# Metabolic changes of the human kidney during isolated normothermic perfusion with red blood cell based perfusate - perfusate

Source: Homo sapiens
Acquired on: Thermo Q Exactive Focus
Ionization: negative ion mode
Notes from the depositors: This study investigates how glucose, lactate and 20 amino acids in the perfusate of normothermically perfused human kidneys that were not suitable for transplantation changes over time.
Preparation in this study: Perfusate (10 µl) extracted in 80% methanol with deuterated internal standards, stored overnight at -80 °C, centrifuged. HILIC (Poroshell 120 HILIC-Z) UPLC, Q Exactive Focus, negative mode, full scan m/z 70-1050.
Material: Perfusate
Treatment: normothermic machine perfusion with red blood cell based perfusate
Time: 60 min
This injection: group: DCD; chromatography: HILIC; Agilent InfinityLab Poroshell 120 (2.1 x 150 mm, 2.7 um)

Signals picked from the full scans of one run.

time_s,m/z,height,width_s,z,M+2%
871,105.019,1.2e5,23,-,-
871,78.958,1.9e5,6,-,-
871,119.000,5.0e4,3,-,-
871,125.900,4.1e4,10,-,-
873,78.959,1.5e5,4,-,-
874,119.070,5.0e4,8,-,-
875,175.020,1.7e5,2,-,-
875,175.014,4.1e4,3,-,-
876,174.893,1.5e5,2,-,-
877,175.018,2.1e5,6,-,-
877,76.970,5.6e4,6,-,-
877,119.069,5.1e4,3,-,-
877,78.958,2.0e5,12,-,-
878,174.895,1.9e5,3,-,-
878,119.001,4.6e4,4,-,-
879,125.900,4.0e4,13,-,-
879,191.055,3.0e4,15,-,-
880,122.025,3.3e4,29,-,-
880,175.020,1.8e5,6,-,-
881,84.009,4.6e4,10,-,-
881,76.970,5.7e4,4,-,-
882,76.979,3.1e4,8,-,-
882,174.899,4.6e4,3,-,-
883,175.017,1.8e5,2,-,-
883,174.893,1.8e5,3,-,-
883,76.970,5.2e4,3,-,-
883,118.999,4.4e4,3,-,-
884,105.019,1.1e5,2,-,-
885,78.958,2.0e5,8,-,-
885,85.029,5.3e4,49,-,-
885,119.000,4.9e4,6,-,-
886,131.071,6.6e4,44,-,-
887,76.970,6.5e4,13,-,-
887,174.895,2.1e5,11,-,-
887,175.016,1.4e5,2,-,-
887,276.887,5.0e4,37,-,-
888,174.907,4.5e4,6,-,-
888,125.900,4.2e4,9,-,-
889,174.891,3.9e4,2,-,-
889,78.958,2.2e5,9,-,-
890,274.916,3.4e4,13,-,-
890,125.900,4.1e4,2,-,-
891,119.069,5.1e4,18,-,-
892,125.900,3.7e4,2,-,-
893,111.000,5.1e4,91,-,-
894,175.006,4.1e4,24,-,-
894,174.895,2.0e5,7,-,-
894,125.900,3.6e4,2,-,-
896,96.977,8.2e4,35,-,-
897,125.900,3.5e4,3,-,-
897,140.986,7.0e4,74,-,-
897,174.900,5.8e4,30,-,-
898,175.019,2.0e5,14,-,-
898,125.900,3.6e4,10,-,-
898,92.034,2.4e5,185,-,-
899,174.909,3.3e4,2,-,-
901,583.975,5.3e4,118,-,-
901,78.958,1.9e5,9,-,-
901,84.009,5.0e4,105,-,-
902,174.893,1.7e5,7,-,-
903,78.958,1.8e5,4,-,-
903,174.907,4.3e4,17,-,-
903,76.970,5.5e4,6,-,-
905,175.017,1.9e5,7,-,-
907,96.977,7.0e4,5,-,-
908,76.970,6.2e4,6,-,-
909,175.019,1.9e5,8,-,-
909,119.069,5.5e4,20,-,-
910,111.009,6.2e4,24,-,-
910,125.900,3.8e4,6,-,-
911,123.022,8.4e4,342,-,-
911,98.967,4.6e4,19,-,-
912,174.893,1.8e5,7,-,-
912,358.906,4.8e4,217,-,-
912,78.958,1.9e5,11,-,-
913,175.005,4.3e4,7,-,-
913,196.903,3.1e4,6,-,-
914,92.034,2.2e5,4,-,-
914,78.958,1.9e5,11,-,-
914,119.000,5.2e4,29,-,-
917,125.900,3.4e4,7,-,-
918,187.098,3.1e4,91,-,-
920,115.007,2.4e5,57,-,-
921,78.958,1.8e5,6,-,-
921,174.900,5.1e4,11,-,-
922,85.029,5.3e4,28,-,-
923,196.903,3.6e4,7,-,-
923,78.958,1.9e5,10,-,-
923,76.970,7.5e4,14,-,-
923,125.900,3.5e4,2,-,-
924,131.071,7.3e4,37,-,-
924,174.893,1.7e5,7,-,-
925,175.005,4.1e4,25,-,-
927,96.977,8.4e4,22,-,-
927,174.893,1.6e5,18,-,-
929,174.905,3.5e4,8,-,-
930,125.900,3.6e4,8,-,-
930,175.017,1.8e5,4,-,-
930,119.070,5.4e4,5,-,-
931,116.071,5.0e4,274,-,-
931,78.958,1.8e5,12,-,-
931,125.900,3.8e4,8,-,-
932,196.903,3.3e4,9,-,-
932,76.970,6.3e4,3,-,-
934,174.900,5.3e4,10,-,-
935,76.970,6.7e4,2,-,-
936,78.958,1.7e5,7,-,-
937,151.040,3.8e4,48,-,-
938,78.958,1.8e5,7,-,-
940,96.977,8.8e4,14,-,-
940,76.970,5.3e4,5,-,-
941,140.986,7.8e4,32,-,-
941,85.029,3.9e4,2,-,-
942,88.040,6.0e4,238,-,-
942,125.900,3.2e4,9,-,-
944,76.970,7.1e4,4,-,-
944,118.999,5.6e4,7,-,-
945,272.888,1.4e5,284,-,-
946,78.958,1.7e5,10,-,-
947,78.958,1.5e5,7,-,-
949,140.986,7.3e4,6,-,-
950,78.958,1.7e5,5,-,-
950,174.906,3.3e4,4,-,-
951,111.009,7.0e4,70,-,-
953,175.006,3.3e4,19,-,-
954,174.893,1.6e5,5,-,-
955,131.082,2.8e5,25,-,-
955,281.248,5.3e4,6,-,-
956,76.970,6.3e4,14,-,-
957,125.900,3.9e4,3,-,-
957,92.034,2.4e5,55,-,-
957,103.040,1.8e5,349,-,-
957,136.991,6.2e4,88,-,-
959,175.019,1.6e5,6,-,-
959,183.130,1.6e5,23,-,-
959,272.882,3.3e4,3,-,-
959,78.958,1.7e5,8,-,-
959,174.893,1.5e5,3,-,-
961,140.121,5.3e4,20,-,-
962,174.108,3.1e4,19,-,-
963,228.009,3.1e4,14,-,-
964,125.900,3.3e4,17,-,-
966,76.970,5.9e4,6,-,-
967,78.958,1.6e5,8,-,-
967,115.007,2.0e5,43,-,-
968,76.970,6.0e4,2,-,-
968,119.069,5.6e4,13,-,-
968,393.877,3.1e4,12,-,-
969,96.977,9.0e4,27,-,-
971,174.894,1.7e5,12,-,-
972,78.958,1.8e5,7,-,-
973,119.070,5.4e4,4,-,-
974,96.977,9.0e4,20,-,-
974,250.145,6.0e4,462,-,-
974,119.001,5.2e4,5,-,-
976,143.071,7.0e4,396,-,-
976,156.895,3.6e4,5,-,-
977,76.970,6.4e4,8,-,-
978,174.907,3.3e4,20,-,-
979,175.018,1.5e5,10,-,-
979,119.069,5.5e4,10,-,-
982,125.900,3.6e4,13,-,-
982,76.970,5.7e4,4,-,-
984,78.958,1.5e5,6,-,-
985,119.000,5.0e4,5,-,-
987,174.895,1.6e5,7,-,-
988,175.019,1.5e5,7,-,-
989,119.070,5.1e4,9,-,-
991,78.958,1.5e5,19,-,-
991,75.009,3.0e4,3,-,-
992,136.991,6.5e4,21,-,-
993,76.970,6.7e4,5,-,-
993,119.069,5.1e4,4,-,-
993,125.900,3.0e4,8,-,-
993,175.018,1.5e5,6,-,-
994,174.893,1.4e5,2,-,-
996,174.895,1.6e5,7,-,-
996,140.986,9.1e4,47,-,-
997,119.000,5.2e4,5,-,-
997,117.019,7.6e4,237,-,-
997,111.009,7.0e4,133,-,-
1001,115.040,1.3e5,472,-,-
1001,175.018,1.5e5,6,-,-
1001,174.893,1.2e5,3,-,-
1002,125.900,3.1e4,5,-,-
1003,96.977,1.0e5,20,-,-
1003,119.070,5.6e4,2,-,-
1003,76.970,6.2e4,7,-,-
1003,175.005,3.2e4,27,-,-
1005,78.958,1.3e5,2,-,-
1005,125.900,3.3e4,4,-,-
1006,90.028,6.0e4,213,-,-
1008,92.034,2.6e5,80,-,-
1008,175.018,1.5e5,11,-,-
1009,78.958,1.5e5,3,-,-
1009,119.069,5.4e4,11,-,-
1010,76.970,7.2e4,10,-,-
1012,78.958,1.6e5,17,-,-
1013,119.000,5.0e4,5,-,-
1015,174.895,1.5e5,4,-,-
1015,115.007,2.0e5,20,-,-
1015,119.001,5.2e4,3,-,-
1016,119.070,5.3e4,2,-,-
1016,148.973,3.8e4,113,-,-
1017,78.958,1.6e5,17,-,-
1017,96.977,1.0e5,16,-,-
1017,175.019,1.5e5,5,-,-
1017,174.893,1.3e5,3,-,-
1018,119.069,5.2e4,3,-,-
1018,76.970,5.6e4,2,-,-
1018,118.999,5.5e4,3,-,-
1019,174.896,1.4e5,3,-,-
1019,78.959,1.0e5,5,-,-
1019,119.001,5.7e4,9,-,-
1021,175.019,1.4e5,6,-,-
1021,119.070,5.3e4,6,-,-
1021,76.970,6.4e4,4,-,-
1022,125.900,3.0e4,10,-,-
1023,174.894,1.4e5,3,-,-
1025,119.070,4.4e4,2,-,-
1025,175.020,1.4e5,2,-,-
1026,174.893,1.3e5,4,-,-
1027,131.071,7.2e4,257,-,-
1027,118.999,4.8e4,7,-,-
1028,125.900,3.5e4,9,-,-
1029,78.958,1.4e5,5,-,-
1030,96.977,9.1e4,3,-,-
1030,175.018,1.5e5,8,-,-
1030,76.970,7.5e4,7,-,-
1030,85.029,5.1e4,224,-,-
1031,119.069,5.7e4,9,-,-
1031,78.958,1.5e5,2,-,-
1031,234.975,9.5e4,316,-,-
1032,96.977,9.4e4,11,-,-
1032,228.009,3.4e4,2,-,-
1034,119.000,5.3e4,8,-,-
1035,119.071,4.2e4,2,-,-
1035,78.958,1.5e5,6,-,-
1036,360.958,8.4e4,238,-,-
1037,174.894,1.4e5,8,-,-
1038,78.958,1.5e5,3,-,-
1038,256.871,6.5e4,332,-,-
1039,175.018,1.4e5,8,-,-
1040,174.899,4.0e4,9,-,-
1040,156.894,3.2e4,4,-,-
1041,119.069,5.4e4,7,-,-
1043,174.895,1.4e5,9,-,-
1043,119.000,5.1e4,4,-,-
1044,174.892,8.4e4,2,-,-
1044,76.970,7.0e4,14,-,-
1044,78.958,1.5e5,7,-,-
1044,374.865,3.9e4,64,-,-
1046,119.001,4.9e4,4,-,-
1047,121.039,1.9e5,501,-,-
1047,118.999,4.7e4,3,-,-
1047,125.900,3.1e4,6,-,-
1048,129.056,2.1e5,530,-,-
1048,78.958,1.4e5,7,-,-
1049,175.019,1.4e5,7,-,-
1050,236.971,3.8e4,232,-,-
1050,76.970,6.2e4,8,-,-
1051,140.986,8.7e4,59,-,-
1051,174.893,1.2e5,3,-,-
1051,157.087,8.6e4,377,-,-
1051,118.999,4.6e4,3,-,-
1051,174.899,4.1e4,9,-,-
1052,78.958,1.3e5,8,-,-
1052,96.977,9.5e4,19,-,-
1052,122.025,3.6e4,201,-,-
1053,175.019,1.4e5,5,-,-
1054,228.009,3.1e4,3,-,-
1055,119.000,5.5e4,6,-,-
1056,175.016,1.0e5,4,-,-
1057,76.970,7.2e4,5,-,-
1057,119.071,4.7e4,3,-,-
1058,78.958,1.5e5,8,-,-
1058,119.069,5.7e4,4,-,-
1059,78.958,1.2e5,7,-,-
1060,175.016,9.7e4,3,-,-
1060,76.970,7.2e4,4,-,-
1061,174.894,1.4e5,9,-,-
1062,171.103,1.3e5,627,-,-
1063,175.018,1.4e5,19,-,-
1063,119.069,5.8e4,19,-,-
1064,78.958,1.5e5,7,-,-
1066,118.999,5.5e4,7,-,-
1067,76.970,6.8e4,7,-,-
1067,175.021,4.4e4,3,-,-
1068,78.958,1.3e5,12,-,-
1068,174.897,9.1e4,3,-,-
1068,136.991,7.5e4,241,-,-
1069,76.970,6.6e4,5,-,-
1069,125.900,3.1e4,7,-,-
1072,342.947,5.0e4,180,-,-
1072,175.022,4.2e4,2,-,-
1072,125.900,3.1e4,9,-,-
1074,92.034,2.6e5,127,-,-
1076,78.958,1.5e5,11,-,-
1077,76.970,6.7e4,4,-,-
1077,174.893,1.2e5,2,-,-
1077,80.975,9.5e4,110,-,-
1078,78.958,1.4e5,7,-,-
1079,228.004,9.9e4,291,-,-
1079,175.020,9.9e4,3,-,-
1079,119.070,4.2e4,3,-,-
1081,78.958,1.2e5,6,-,-
1081,118.999,5.2e4,8,-,-
1081,174.899,3.8e4,5,-,-
1081,175.017,1.2e5,2,-,-
1081,125.900,3.1e4,4,-,-
1083,162.982,7.8e4,597,-,-
1083,174.899,6.0e4,2,-,-
1084,175.020,9.9e4,5,-,-
1084,276.887,5.6e4,201,-,-
1084,119.000,5.3e4,4,-,-
1084,174.894,1.3e5,9,-,-
1086,78.958,1.3e5,19,-,-
1087,175.018,1.3e5,8,-,-
1088,76.970,7.5e4,15,-,-
1088,74.033,4.0e4,550,-,-
1089,159.078,3.6e4,28,-,-
1091,175.020,1.0e5,1,-,-
1094,174.895,1.2e5,3,-,-
1094,119.000,5.5e4,4,-,-
1094,105.019,1.5e5,281,-,-
1094,125.900,3.2e4,7,-,-
1096,119.001,5.3e4,7,-,-
1096,120.035,1.7e5,446,-,-
1097,76.970,6.2e4,2,-,-
1098,175.020,9.9e4,7,-,-
1098,124.040,7.2e4,384,-,-
1098,125.900,3.3e4,12,-,-
1100,174.893,1.0e5,4,-,-
1101,228.009,3.3e4,8,-,-
1101,175.020,9.4e4,2,-,-
1101,229.001,7.9e4,270,-,-
1102,434.833,3.9e4,97,-,-
1105,151.061,5.1e4,193,-,-
1107,174.899,4.0e4,17,-,-
1107,245.015,1.0e5,290,-,-
1108,78.959,7.3e4,7,-,-
1108,125.900,3.4e4,2,-,-
1108,335.848,3.9e4,49,-,-
1110,76.970,7.4e4,14,-,-
1111,334.848,2.3e5,98,-,-
1111,420.924,3.0e4,30,-,-
1113,78.959,6.5e4,32,-,-
1113,125.900,3.5e4,7,-,-
1115,276.879,9.5e4,248,-,-
1115,76.970,8.5e4,4,-,-
1115,175.020,7.7e4,6,-,-
1116,119.070,5.0e4,17,-,-
1117,103.040,1.6e5,83,-,-
1118,96.977,1.0e5,58,-,-
1119,125.900,3.1e4,7,-,-
1119,138.020,7.5e4,576,-,-
1120,412.826,4.2e4,54,-,-
1120,76.970,7.8e4,5,-,-
1120,368.944,6.9e4,60,-,-
1120,353.859,6.0e4,45,-,-
1121,156.998,3.0e5,469,-,-
1121,306.926,3.1e4,44,-,-
1121,390.878,6.5e4,49,-,-
1121,324.937,6.1e4,108,-,-
1121,156.005,1.8e5,502,-,-
1121,119.069,5.9e4,8,-,-
1122,76.970,8.1e4,5,-,-
1122,372.971,4.0e4,35,-,-
1122,266.908,3.9e4,55,-,-
1122,348.103,1.3e5,456,-,-
1123,228.009,3.0e4,21,-,-
1123,125.900,3.0e4,5,-,-
1123,196.895,9.2e4,243,-,-
1124,140.986,1.1e5,121,-,-
1124,175.020,6.5e4,7,-,-
1125,430.836,6.7e4,46,-,-
1125,96.977,1.2e5,11,-,-
1125,331.910,7.8e4,42,-,-
1125,148.973,4.0e4,195,-,-
1126,119.001,5.1e4,11,-,-
1127,173.072,6.5e4,411,-,-
1127,125.900,3.3e4,4,-,-
1128,294.993,1.2e5,55,-,-
1128,349.098,8.2e4,246,-,-
1128,293.997,3.3e4,42,-,-
1128,254.931,7.2e4,52,-,-
1128,314.897,3.8e4,42,-,-
1129,96.960,9.4e4,57,-,-
1129,150.002,3.2e4,200,-,-
1130,294.890,1.5e5,43,-,-
1130,408.888,1.0e5,45,1,-
1130,167.987,4.9e4,228,-,-
1130,313.900,4.7e4,47,-,-
1131,235.922,1.2e5,48,-,-
1131,253.933,9.9e4,55,-,-
1131,202.035,4.3e4,148,-,-
1131,467.047,3.3e4,20,-,-
1131,236.920,8.0e4,54,-,-
1132,265.148,7.9e4,84,1,-
1132,158.952,4.6e4,6,-,-
